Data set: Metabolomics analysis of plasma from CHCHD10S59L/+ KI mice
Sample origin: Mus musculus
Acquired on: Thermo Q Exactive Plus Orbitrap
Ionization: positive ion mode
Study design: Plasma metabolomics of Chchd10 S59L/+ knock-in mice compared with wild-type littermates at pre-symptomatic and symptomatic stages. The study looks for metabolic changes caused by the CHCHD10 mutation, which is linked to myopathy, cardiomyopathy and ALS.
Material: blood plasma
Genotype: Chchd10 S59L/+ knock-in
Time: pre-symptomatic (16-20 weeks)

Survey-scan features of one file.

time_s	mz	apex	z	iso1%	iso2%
427	391.285	4.0e5	-	-	-
428	174.076	8.3e5	-	-	-
428	192.069	5.1e5	-	-	-
428	172.133	3.8e5	-	-	-
428	144.066	1.7e6	-	-	-
428	173.092	8.3e5	-	-	-
428	112.076	7.0e5	-	-	-
428	794.511	1.6e6	1	42	-
428	149.101	1.2e6	-	-	-
428	343.296	1.0e6	-	-	-
428	865.519	3.4e5	1	84	-
428	104.108	3.9e5	-	-	-
429	182.986	1.5e6	-	-	-
429	207.106	7.1e5	-	-	-
429	162.076	1.7e6	-	-	-
429	790.050	6.4e5	-	-	-
429	286.177	5.1e5	-	-	-
429	759.111	3.8e5	-	-	-
430	58.065	4.1e5	-	-	-
430	789.042	3.9e5	-	-	-
430	758.023	7.0e5	-	-	-
430	828.613	4.6e5	-	-	-
430	760.029	3.4e5	-	-	-
431	864.516	6.5e5	-	-	-
431	215.085	4.1e5	-	-	-
431	158.082	1.8e6	-	-	-
431	83.061	1.0e6	-	-	-
431	147.085	6.1e5	-	-	-
431	759.139	3.7e5	1	54	-
431	759.023	3.7e5	-	-	-
432	744.593	1.9e6	1	47	-
432	827.602	4.1e5	-	-	-
432	166.063	3.5e5	-	-	-
432	746.608	1.9e6	1	51	16
432	820.552	1.1e6	1	47	-
432	822.604	5.0e5	1	56	-
432	842.593	4.1e5	-	-	-
432	72.082	5.1e5	-	-	-
433	803.601	1.4e6	1	34	8
433	826.599	5.1e5	-	-	-
